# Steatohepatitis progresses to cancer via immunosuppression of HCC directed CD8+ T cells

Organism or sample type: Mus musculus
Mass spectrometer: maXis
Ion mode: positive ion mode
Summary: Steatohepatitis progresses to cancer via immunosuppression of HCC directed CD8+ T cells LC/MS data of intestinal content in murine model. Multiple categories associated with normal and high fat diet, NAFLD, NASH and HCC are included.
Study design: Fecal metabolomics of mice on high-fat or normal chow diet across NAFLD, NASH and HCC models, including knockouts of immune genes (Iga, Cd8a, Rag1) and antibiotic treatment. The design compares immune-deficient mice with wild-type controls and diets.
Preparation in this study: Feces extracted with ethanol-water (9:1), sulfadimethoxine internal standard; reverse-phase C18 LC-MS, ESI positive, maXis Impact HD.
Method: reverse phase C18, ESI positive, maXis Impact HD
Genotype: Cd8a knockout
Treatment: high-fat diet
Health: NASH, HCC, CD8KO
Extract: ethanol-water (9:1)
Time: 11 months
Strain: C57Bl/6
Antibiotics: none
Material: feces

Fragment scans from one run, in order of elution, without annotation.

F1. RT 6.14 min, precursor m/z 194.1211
peak_mz Abundance
194.1194 1.00
179.1277 0.13
136.0792 0.12
183.1259 0.09
150.1034 0.08
176.1503 0.08
172.9813 0.06
116.0692 0.05

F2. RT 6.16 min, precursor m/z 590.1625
peak_mz Abundance
590.1629 1.00
531.1487 0.32
532.1478 0.18
472.1349 0.14
473.1365 0.10
588.1658 0.09
471.1273 0.03
474.1379 0.03
395.2304 0.03
414.2556 0.03
306.8465 0.03
529.1463 0.03
463.2030 0.02
116.0109 0.02
468.3142 0.02
324.2285 0.02
125.1377 0.02
587.3687 0.02
146.1119 0.02
251.1809 0.02
349.6751 0.02
386.2615 0.02
441.1986 0.02
531.0916 0.02
111.0806 0.02
169.0995 0.02
229.1100 0.02
471.2265 0.02
486.4255 0.02
509.2007 0.02
533.2780 0.02
396.1764 0.02
143.1201 0.02
178.1267 0.02
462.2011 0.02
588.2990 0.02

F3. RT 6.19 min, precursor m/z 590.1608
peak_mz Abundance
590.1624 1.00
531.1494 0.46
472.1371 0.25
532.1580 0.12
471.1324 0.11
588.1721 0.08
473.1435 0.07
529.1703 0.05
457.1075 0.04
533.1583 0.04
587.2776 0.03
470.1411 0.02
530.1476 0.02
588.2897 0.02
517.1132 0.02
587.8079 0.02
319.1931 0.02
488.1632 0.02
463.2320 0.02
136.0830 0.02
344.1765 0.02
101.0721 0.02
287.9566 0.02
321.6909 0.02
249.2612 0.02
299.9918 0.02
542.3904 0.02
151.1129 0.01
83.0840 0.01
110.0713 0.01
394.2352 0.01
472.0829 0.01
490.2668 0.01
553.4340 0.01
169.0303 0.01
178.0492 0.01

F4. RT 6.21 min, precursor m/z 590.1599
peak_mz Abundance
590.1616 1.00
531.1470 0.45
472.1358 0.27
532.1544 0.15
588.1636 0.09
471.1295 0.08
473.1394 0.07
529.1594 0.03
470.1455 0.03
454.0924 0.02
534.1340 0.02
457.1259 0.02
458.1062 0.02
189.1179 0.01
163.1534 0.01
299.1469 0.01
530.1475 0.01
580.5786 0.01
340.8702 0.01
533.1582 0.01
531.2249 0.01
237.2167 0.01
531.0723 0.01
349.2327 0.01
531.3076 0.01
271.0894 0.01
296.1642 0.01
473.2174 0.01
501.2523 0.01
570.3401 0.01
228.1140 0.01
469.1284 0.01
486.0603 0.01
413.2418 0.01
442.2272 0.01
529.0997 0.01

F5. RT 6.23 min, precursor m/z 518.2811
peak_mz Abundance
495.2625 1.00
467.2682 0.46
449.2604 0.29
431.2480 0.28
465.2558 0.24
432.2515 0.21
413.2378 0.18
468.2747 0.14
496.2732 0.13
411.2224 0.12
447.2482 0.11
514.2882 0.11
500.8236 0.11
355.2686 0.10
436.8053 0.10
357.2809 0.10
429.2267 0.09
379.2009 0.09
469.2596 0.09
497.2644 0.09
357.1761 0.08
475.1407 0.08
501.2477 0.08
130.0906 0.08
414.2465 0.08
416.2220 0.08
115.0558 0.08
174.0273 0.07
395.2232 0.07
499.2754 0.07
515.3768 0.07
516.3414 0.07
307.2319 0.07
464.2424 0.07
132.0979 0.07
205.1016 0.07

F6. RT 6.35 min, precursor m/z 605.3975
peak_mz Abundance
605.3983 1.00
401.2572 0.49
410.2584 0.38
392.2476 0.34
429.2339 0.26
355.2727 0.24
447.2376 0.23
409.2562 0.20
448.2466 0.20
445.2285 0.18
400.7493 0.14
309.2543 0.13
430.2410 0.13
410.7619 0.13
426.2507 0.12
373.2746 0.10
427.2519 0.09
392.7559 0.09
393.2705 0.08
346.1769 0.07
411.2210 0.07
364.2349 0.07
487.7390 0.07
603.2453 0.07
279.2467 0.06
589.4017 0.06
84.9916 0.06
227.1820 0.06
362.6987 0.06
404.2153 0.06
411.7682 0.06
565.1827 0.06
279.2033 0.06
416.2268 0.06
598.4003 0.06
301.2300 0.06

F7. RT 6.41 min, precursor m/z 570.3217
peak_mz Abundance
162.1140 1.00
570.3226 0.43
511.2480 0.12
163.1179 0.10
164.1169 0.03
512.2527 0.03
409.2178 0.03
85.0276 0.02

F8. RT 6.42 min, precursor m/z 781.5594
peak_mz Abundance
391.2854 1.00
373.2767 0.67
355.2670 0.45
184.0767 0.38
392.2873 0.29
309.2607 0.24
337.2553 0.21
374.2797 0.18
310.2605 0.14
199.1510 0.12
437.1991 0.10
387.3206 0.08
388.3230 0.07
189.0953 0.07
766.1603 0.07
175.1537 0.07
371.2474 0.07
319.2409 0.06
629.1986 0.06
110.0744 0.06
777.8156 0.06
697.7767 0.05
125.0008 0.05
226.0936 0.05
734.6929 0.05
327.2812 0.05
717.2114 0.05
393.2773 0.05
239.1822 0.05
188.0850 0.05
255.1343 0.05
334.1487 0.05
345.2732 0.05
355.2153 0.05
438.1933 0.05
203.1223 0.04

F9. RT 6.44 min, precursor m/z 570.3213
peak_mz Abundance
162.1141 1.00
570.3212 0.51
511.2493 0.17
163.1170 0.06
367.2090 0.04
512.2457 0.03
81.0703 0.02
409.2126 0.02
451.0187 0.02

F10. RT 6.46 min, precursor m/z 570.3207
peak_mz Abundance
162.1144 1.00
570.3208 0.38
511.2504 0.05
163.1130 0.05
367.2026 0.05
409.2137 0.04
153.1440 0.03
512.2520 0.03
444.1821 0.03
431.3206 0.02
307.1957 0.02
568.3248 0.02
362.1794 0.02
546.9997 0.02
568.2839 0.02

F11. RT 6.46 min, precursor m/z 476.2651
peak_mz Abundance
119.0871 1.00
415.2130 0.56
135.0834 0.30
416.2176 0.19
476.2666 0.17
281.1430 0.15
435.2466 0.12
145.0627 0.10
447.2462 0.09
473.3163 0.08
429.2274 0.08
445.2337 0.08
135.0591 0.07
474.2773 0.07
465.2208 0.07
386.2191 0.07
133.1093 0.06
175.0448 0.06
263.1313 0.06
143.1078 0.06
229.1968 0.05
253.2132 0.05
285.1767 0.05
364.2605 0.05
461.2763 0.05
82.9454 0.05
151.1492 0.05
307.9641 0.05
357.2342 0.05
446.2368 0.05
281.0951 0.05
205.1623 0.04
339.2887 0.04
355.2565 0.04
409.2034 0.04
437.1996 0.04

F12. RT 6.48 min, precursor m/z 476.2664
peak_mz Abundance
415.2120 1.00
119.0878 0.70
476.2642 0.41
281.1397 0.15
135.0849 0.14
386.2187 0.14
416.2155 0.12
82.9438 0.11
145.0648 0.10
461.2507 0.09
131.0038 0.09
445.2252 0.08
383.2239 0.08
103.0403 0.08
447.2432 0.08
120.0915 0.07
388.2795 0.07
255.1619 0.07
379.2578 0.07
473.2254 0.07
140.9670 0.07
427.6779 0.07
156.0919 0.06
355.2617 0.06
105.0703 0.06
124.9916 0.06
207.1816 0.06
247.0943 0.06
422.7354 0.06
109.0975 0.06
207.1369 0.06
376.2347 0.06
235.2054 0.06
247.1690 0.06
423.2265 0.06
442.3284 0.06

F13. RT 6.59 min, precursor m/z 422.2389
peak_mz Abundance
422.2349 1.00
339.2282 0.23
200.9734 0.20
169.0369 0.19
185.0957 0.19
300.2409 0.19
337.2137 0.18
137.0399 0.18
93.0705 0.16
321.2157 0.16
318.1984 0.16
361.2170 0.14
387.2174 0.14
109.0801 0.13
135.0792 0.13
379.2126 0.13
420.3392 0.13
107.0874 0.13
385.2847 0.13
404.2113 0.13
133.0708 0.12
377.1645 0.12
419.7785 0.12
151.0577 0.12
174.1215 0.12
181.0380 0.12
359.1803 0.11
193.0872 0.11
221.1025 0.11
410.1973 0.11
299.2099 0.11
313.2546 0.11
372.1601 0.11
244.2009 0.10
420.2534 0.10
123.0151 0.10

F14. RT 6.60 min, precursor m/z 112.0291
peak_mz Abundance
112.0288 1.00
94.0261 0.13
93.0228 0.12
89.0099 0.11
90.0907 0.04
84.0138 0.04

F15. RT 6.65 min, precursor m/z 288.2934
peak_mz Abundance
288.2943 1.00
270.2797 0.43
269.2766 0.23
268.2673 0.20
240.2720 0.18
271.2852 0.17
276.1606 0.16
80.0261 0.11
191.0090 0.10
194.8890 0.09
186.0861 0.09
265.1468 0.09
264.0100 0.08
227.0809 0.08
121.0267 0.08
253.1153 0.08
207.0987 0.08
267.1529 0.08
277.1540 0.08
82.0759 0.07
133.1036 0.06
186.1409 0.06
269.0759 0.05
271.1612 0.05
156.1376 0.04
91.0544 0.04
268.0918 0.04
91.1262 0.04
269.1577 0.04
241.2772 0.04
271.2374 0.04

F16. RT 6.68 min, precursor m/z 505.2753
peak_mz Abundance
505.2721 1.00
162.0256 0.50
179.0490 0.27
503.2565 0.21
95.0850 0.16
361.2737 0.14
357.2786 0.13
414.3093 0.13
129.0713 0.12
503.3278 0.12
109.1027 0.11
79.0512 0.11
409.3072 0.11
503.3649 0.11
117.0741 0.10
119.0869 0.10
503.2162 0.10
215.1793 0.09
410.2082 0.09
115.0512 0.08
81.0647 0.08
197.1365 0.08
128.0617 0.07
495.7022 0.07
195.1241 0.07
269.7313 0.07
130.0768 0.07
145.0660 0.07
151.0020 0.07
157.1005 0.07
484.1424 0.07
486.3054 0.07
394.2604 0.06
96.0927 0.06
227.1915 0.06
412.0320 0.06

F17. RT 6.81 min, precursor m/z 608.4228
peak_mz Abundance
608.4197 1.00
357.2811 0.92
449.2589 0.46
431.2496 0.43
413.2390 0.26
358.2841 0.26
447.2472 0.22
467.2707 0.21
450.2600 0.11
432.2531 0.10
599.9169 0.10
599.4196 0.10
395.2263 0.09
448.2470 0.07
215.1785 0.06
414.2405 0.06
411.2696 0.05
359.2877 0.05
402.2636 0.05
429.2302 0.05
465.2565 0.05
430.2329 0.05
261.1879 0.04
402.7645 0.04
247.1730 0.04
396.2289 0.04
606.9103 0.04
161.1363 0.04
121.1044 0.04
451.2638 0.04
257.2245 0.04
411.7669 0.04
187.1529 0.03
394.2610 0.03
135.1202 0.03
412.2812 0.03

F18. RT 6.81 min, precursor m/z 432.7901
peak_mz Abundance
357.2826 1.00
421.2828 0.87
412.2784 0.84
431.2495 0.75
413.2385 0.58
403.2724 0.34
412.7758 0.34
421.7816 0.29
395.2269 0.27
358.2835 0.24
119.0868 0.21
414.2442 0.18
422.2801 0.16
394.2690 0.13
415.3359 0.11
411.2733 0.11
403.7782 0.11
149.1326 0.10
135.1220 0.09
81.0697 0.08
414.3310 0.08
237.2286 0.07
396.2311 0.07
135.0801 0.07
195.1425 0.07
281.1434 0.06
147.0677 0.06
415.2136 0.06
190.1667 0.06
181.1226 0.06
423.7856 0.05
339.2714 0.05
177.1707 0.05
235.1713 0.05
422.7859 0.05
147.1206 0.05

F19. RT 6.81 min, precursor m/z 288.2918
peak_mz Abundance
288.2941 1.00
270.2759 0.42
240.2701 0.32
285.1622 0.24
95.0882 0.18
279.7380 0.12
140.0061 0.12
268.2661 0.11
271.2807 0.11
249.1376 0.10
274.9301 0.10
146.9801 0.09
139.0218 0.09
175.1462 0.09
176.0237 0.08
99.1181 0.08
176.1533 0.08
241.2753 0.08
270.1889 0.08
274.1225 0.08
286.3102 0.08
189.0059 0.07
253.0969 0.04

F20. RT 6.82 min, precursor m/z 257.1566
peak_mz Abundance
234.1409 1.00
225.1357 0.83
246.1508 0.48
233.1306 0.39
243.1465 0.33
237.1436 0.27
109.1008 0.23
216.1254 0.16
95.0868 0.16
177.0920 0.16
204.1094 0.16
184.0971 0.15
242.1342 0.13
226.1366 0.12
145.1059 0.11
107.0852 0.11
161.1301 0.09
143.0555 0.09
257.1541 0.09
149.0656 0.08
118.8350 0.08
178.0996 0.08
245.8722 0.08
248.1518 0.08
81.0667 0.08
231.0896 0.08
123.1186 0.07
142.0610 0.07
197.1087 0.07
219.0716 0.07
121.1030 0.07
170.0816 0.07

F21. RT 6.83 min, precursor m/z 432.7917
peak_mz Abundance
357.2818 1.00
412.2778 0.98
421.2829 0.77
431.2471 0.58
413.2382 0.48
412.7797 0.37
358.2880 0.23
403.2719 0.23
421.7824 0.23
395.2275 0.20
175.1521 0.11
414.2524 0.11
415.2147 0.11
119.0888 0.10
403.7762 0.09
413.2817 0.09
147.1188 0.09
394.2687 0.08
121.1044 0.08
195.1420 0.08
135.0827 0.07
411.2754 0.06
422.2882 0.06
411.7716 0.06
414.3217 0.06
416.3342 0.06
221.1580 0.05
415.3128 0.05
416.2502 0.05
161.1310 0.05
215.1821 0.05
355.1933 0.05
321.2639 0.04
339.2730 0.04
149.1366 0.04
135.1187 0.04

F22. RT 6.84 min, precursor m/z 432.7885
peak_mz Abundance
412.2772 1.00
357.2813 0.88
431.2493 0.67
421.2814 0.60
413.2399 0.58
412.7762 0.40
403.2723 0.32
421.7830 0.28
358.2853 0.22
395.2253 0.17
413.2751 0.16
403.7775 0.13
215.1838 0.12
135.0809 0.12
414.3214 0.11
422.2915 0.11
394.2653 0.09
119.0889 0.09
413.7817 0.09
149.1361 0.08
414.2502 0.07
275.2010 0.07
121.1041 0.06
161.1338 0.06
221.1539 0.06
167.1085 0.06
209.1554 0.06
247.1735 0.06
133.1006 0.06
415.3230 0.06
412.2321 0.05
423.7921 0.05
396.3202 0.05
264.2036 0.05
396.2305 0.05
203.1781 0.05

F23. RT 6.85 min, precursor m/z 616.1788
peak_mz Abundance
616.1786 1.00
557.1660 0.30
498.1522 0.23
558.1650 0.16
357.2810 0.09
614.1793 0.09
497.1463 0.06
499.1510 0.06
429.2106 0.02
556.1758 0.02
320.1838 0.02
555.1741 0.02
500.1477 0.02
483.1307 0.02
375.2932 0.02
411.2002 0.02
412.2040 0.01
431.2602 0.01
483.2993 0.01
557.0919 0.01
550.4865 0.01
189.1351 0.01
119.0926 0.01
343.2844 0.01
424.7610 0.01
543.1459 0.01
552.5665 0.01
124.0704 0.01
291.0958 0.01
430.2116 0.01
559.1758 0.01
388.0230 0.01
409.2021 0.01
315.7204 0.01
408.2966 0.01
356.1894 0.01

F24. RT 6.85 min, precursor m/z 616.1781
peak_mz Abundance
616.1769 1.00
557.1642 0.29
498.1522 0.18
558.1629 0.09
357.2805 0.08
499.1573 0.06
614.1866 0.06
497.1414 0.06
429.2132 0.03
496.1594 0.03
559.1678 0.02
555.1772 0.02
423.2287 0.02
556.1755 0.02
358.2928 0.01
445.1949 0.01
400.7503 0.01
297.1174 0.01
299.2607 0.01
411.2018 0.01
471.1391 0.01
483.2931 0.01
500.1507 0.01
601.1454 0.01
482.1145 0.01
415.2177 0.01
484.1375 0.01
544.1656 0.01
422.2777 0.01
457.2519 0.01
357.1026 0.01
406.1795 0.01
458.3037 0.01
181.1256 0.01
339.2673 0.01
482.9196 0.01

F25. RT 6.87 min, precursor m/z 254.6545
peak_mz Abundance
225.1343 1.00
234.1396 0.91
81.0690 0.38
233.1306 0.33
198.1066 0.29
243.1458 0.21
224.1256 0.20
150.0560 0.17
227.0630 0.17
119.0860 0.16
207.1214 0.15
221.0826 0.15
237.1424 0.15
219.9518 0.15
93.0675 0.14
196.1029 0.13
236.7852 0.13
109.1052 0.13
197.1021 0.13
243.0818 0.13
233.2164 0.12
253.1525 0.12
177.0882 0.12
204.1088 0.12
143.0555 0.12
216.1306 0.12
246.1469 0.12
142.1483 0.11
153.0648 0.11
197.0866 0.11
205.1159 0.11
215.1175 0.11
175.1392 0.11

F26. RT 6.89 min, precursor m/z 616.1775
peak_mz Abundance
616.1780 1.00
557.1631 0.23
498.1512 0.15
558.1657 0.10
357.2825 0.05
614.1797 0.05
497.1424 0.05
499.1528 0.04
559.1660 0.03
555.1692 0.02
500.1540 0.01
469.1079 0.01
423.2285 0.01
483.1216 0.01
601.1597 0.01
358.2903 0.01
321.1455 0.01
348.2187 0.01
471.1236 0.01
613.2308 0.01
223.0956 0.01
463.2149 0.01
482.1220 0.01
415.2087 0.01
359.2921 0.01
411.2147 0.01
544.1495 0.01
556.1581 0.01
417.2845 0.01
484.1372 0.01
573.5844 0.01
429.2074 0.01
445.7468 0.01
470.7794 0.01

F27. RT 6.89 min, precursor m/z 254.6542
peak_mz Abundance
225.1350 1.00
234.1384 0.66
243.1451 0.18
216.1285 0.17
170.0802 0.13
81.0694 0.11
233.1336 0.09
163.0729 0.09
144.0686 0.08
250.0948 0.08
178.0907 0.08
137.1581 0.07
147.1167 0.07
135.0474 0.07
184.1018 0.07
187.1023 0.07
245.1163 0.07
143.0600 0.06
207.1257 0.06
195.1304 0.06
125.0966 0.06
203.1083 0.06
93.0700 0.05
162.0872 0.05
235.0657 0.05
117.0673 0.05
169.0704 0.05
185.1054 0.05
245.1354 0.05

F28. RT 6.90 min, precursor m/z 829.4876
peak_mz Abundance
437.1945 1.00
438.1966 0.21
440.2781 0.18
299.2592 0.18
357.2784 0.13
439.2006 0.06
441.2804 0.05
300.2631 0.04
358.2834 0.04
437.2635 0.03
435.2499 0.03
434.2816 0.02
339.2725 0.02

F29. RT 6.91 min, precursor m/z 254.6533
peak_mz Abundance
234.1418 1.00
225.1371 0.51
233.1299 0.29
243.1418 0.25
107.0886 0.12
81.0693 0.11
177.0802 0.10
233.1013 0.10
216.1287 0.09
217.1609 0.09
109.1029 0.09
237.1475 0.09
224.8265 0.08
130.0486 0.07
191.1087 0.07
207.1247 0.06
164.0783 0.06
231.1028 0.06
243.0822 0.06
244.1270 0.06
170.0847 0.06
131.0886 0.06
169.0817 0.06
214.9879 0.06
224.1245 0.06
159.0341 0.05
184.0994 0.05
197.1031 0.05
246.1297 0.05
253.1143 0.05
119.0484 0.05
161.1363 0.05
174.8067 0.05
239.1502 0.05
253.1419 0.05

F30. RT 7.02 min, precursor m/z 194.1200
peak_mz Abundance
194.1185 1.00
135.0457 0.18
133.0860 0.11
117.0358 0.10
89.0623 0.10
150.0970 0.09
177.1159 0.09
116.9710 0.08
131.9495 0.07
151.0385 0.07
178.1283 0.05
120.0810 0.05

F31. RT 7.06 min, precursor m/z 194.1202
peak_mz Abundance
194.1181 1.00
135.0470 0.31
89.0584 0.12
136.0480 0.11
107.0537 0.10
137.0378 0.10

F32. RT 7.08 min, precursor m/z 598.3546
peak_mz Abundance
162.1139 1.00
598.3531 0.50
539.2799 0.12
163.1181 0.08
437.2495 0.05
282.2823 0.03
548.3115 0.03
395.2307 0.03
125.0000 0.03
475.3407 0.02
188.0677 0.02
493.3337 0.02
286.2750 0.02
462.2739 0.02
259.2083 0.02
410.7526 0.02
596.8464 0.02

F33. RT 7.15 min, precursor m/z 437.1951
peak_mz Abundance
437.1935 1.00
299.2637 0.09
383.3351 0.07
435.3148 0.06
173.1327 0.04
282.2775 0.04
147.1196 0.04
304.0910 0.03
435.2110 0.03
202.1041 0.03
329.0623 0.03
435.3670 0.03
303.1113 0.03
389.0952 0.03
402.3383 0.03
338.2066 0.03
422.2706 0.03
137.0519 0.03
183.0905 0.03
185.1329 0.03
199.1516 0.03
210.1200 0.03
267.8771 0.03
349.2196 0.03
84.0798 0.03
109.0669 0.03
155.0644 0.03
361.2137 0.03
379.2312 0.03
383.2969 0.03
401.3445 0.03
130.0954 0.02
169.1222 0.02
231.1374 0.02
301.1839 0.02
132.0852 0.02

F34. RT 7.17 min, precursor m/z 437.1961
peak_mz Abundance
437.1964 1.00
299.2612 0.12
383.3303 0.07
393.2877 0.05
85.0520 0.05
397.3201 0.05
195.1262 0.05
182.0291 0.04
303.1191 0.04
162.0879 0.04
383.2985 0.04
282.2875 0.04
160.0807 0.04
418.7525 0.04
189.1160 0.04
319.3193 0.04
228.9815 0.04
401.3556 0.04
417.3316 0.04
226.0750 0.03
229.8086 0.03
434.8131 0.03
216.1029 0.03
248.0337 0.03
283.2844 0.03
341.3111 0.03
261.2413 0.03
352.2198 0.03
123.1155 0.03
247.1715 0.03
329.6896 0.03
94.0758 0.03
119.0849 0.03
323.9889 0.03
337.2055 0.03
359.1827 0.03

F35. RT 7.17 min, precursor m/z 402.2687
peak_mz Abundance
402.2700 1.00
339.2504 0.25
137.0958 0.19
385.2513 0.19
383.3264 0.17
121.1027 0.16
264.2552 0.16
107.0859 0.15
187.1509 0.15
379.1024 0.15
135.1453 0.14
171.1212 0.14
384.3428 0.14
82.0724 0.14
282.2694 0.14
400.3349 0.14
221.2319 0.13
137.0600 0.12
119.0855 0.12
130.0531 0.12
205.2063 0.12
225.0903 0.12
399.9276 0.12
91.0559 0.12
149.1230 0.12
215.9958 0.12
97.1016 0.11
175.1463 0.11
188.1531 0.11
189.1680 0.11
351.1508 0.11
96.0878 0.10
135.1147 0.10
201.1640 0.10
234.1116 0.10
331.1942 0.10

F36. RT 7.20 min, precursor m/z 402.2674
peak_mz Abundance
402.2697 1.00
385.2455 0.45
91.0577 0.17
400.3328 0.17
383.3330 0.16
339.2346 0.13
384.3396 0.13
284.9908 0.12
386.6851 0.12
105.0671 0.11
377.2585 0.11
384.2605 0.11
125.0990 0.11
133.1024 0.11
221.2112 0.11
263.2394 0.10
315.2325 0.10
400.2575 0.10
83.0869 0.10
217.1470 0.10
365.3041 0.10
400.3123 0.10
177.1223 0.10
213.1714 0.10
386.2403 0.10
123.1154 0.09
124.9954 0.09
159.0486 0.09
181.1582 0.09
245.2309 0.09
163.0437 0.09
189.1665 0.09
96.0875 0.08
149.1312 0.08
161.1325 0.08
355.6893 0.08

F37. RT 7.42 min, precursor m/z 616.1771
peak_mz Abundance
616.1765 1.00
557.1659 0.34
498.1511 0.27
558.1655 0.11
499.1570 0.07
614.1747 0.06
497.1402 0.05
561.1873 0.04
496.1555 0.03
500.1573 0.03
557.1146 0.02
511.1198 0.02
555.1776 0.02
613.3083 0.02
511.9807 0.02
257.0631 0.02
598.3438 0.02
555.1568 0.02
470.1236 0.02
553.2542 0.02
559.1599 0.02
433.1767 0.02
613.3662 0.02
243.0334 0.02
612.8727 0.02
500.7604 0.02
212.0705 0.02
601.3163 0.02
490.7495 0.02
295.1353 0.02
492.0099 0.02
300.2660 0.02
501.7155 0.02
339.1951 0.02
365.2779 0.02
414.3489 0.02

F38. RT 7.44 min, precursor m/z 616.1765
peak_mz Abundance
616.1768 1.00
557.1663 0.24
558.1691 0.18
498.1568 0.13
614.1830 0.09
499.1512 0.07
559.1686 0.04
532.2996 0.04
556.1795 0.04
561.2076 0.03
572.1595 0.03
595.3721 0.03
600.4738 0.03
605.2808 0.03
483.1227 0.02
168.0680 0.02
438.2046 0.02
498.1075 0.02
401.2542 0.02
544.1552 0.02
484.1299 0.02
321.9236 0.02
232.2116 0.02
177.1718 0.02
383.8177 0.02
395.1783 0.02
546.1661 0.02
226.8177 0.02
514.8047 0.02
609.3237 0.02
221.1690 0.02
403.1088 0.02
540.9230 0.01
589.6899 0.01
163.1127 0.01
496.1501 0.01

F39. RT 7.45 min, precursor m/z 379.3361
peak_mz Abundance
379.3360 1.00
377.2699 0.15
313.1985 0.14
377.2223 0.14
136.9388 0.11
167.0844 0.09
327.1997 0.09
189.1721 0.09
302.2849 0.08
355.2128 0.08
377.3188 0.08
211.1447 0.08
241.9932 0.08
133.1086 0.07
157.1032 0.07
277.0789 0.07
122.0826 0.07
95.0855 0.07
215.1540 0.07
134.0962 0.07
363.3016 0.07
175.0366 0.06
361.3274 0.06
144.0640 0.06
151.0969 0.06
237.1423 0.06
290.1992 0.06
261.1067 0.06
344.3181 0.06
370.2265 0.06
97.0760 0.06
195.1008 0.06
215.1748 0.06
226.0435 0.06
201.1265 0.05
231.0877 0.05

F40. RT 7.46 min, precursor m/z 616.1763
peak_mz Abundance
616.1758 1.00
557.1639 0.46
498.1508 0.36
558.1674 0.17
499.1492 0.14
497.1408 0.09
614.1750 0.08
559.1646 0.05
483.1242 0.05
600.4630 0.04
562.1957 0.04
556.1689 0.03
500.1590 0.03
156.0731 0.03
555.1571 0.02
570.3731 0.02
227.8894 0.02
550.7794 0.02
124.0059 0.02
297.1178 0.02
477.2167 0.02
484.0968 0.02
613.2939 0.02
270.2622 0.02
468.1161 0.02
539.1511 0.02
339.0650 0.02
444.1999 0.02
295.1111 0.02
345.6989 0.02
412.7372 0.02
485.8140 0.02
496.1538 0.02
544.1579 0.02
561.1863 0.02
354.1993 0.02
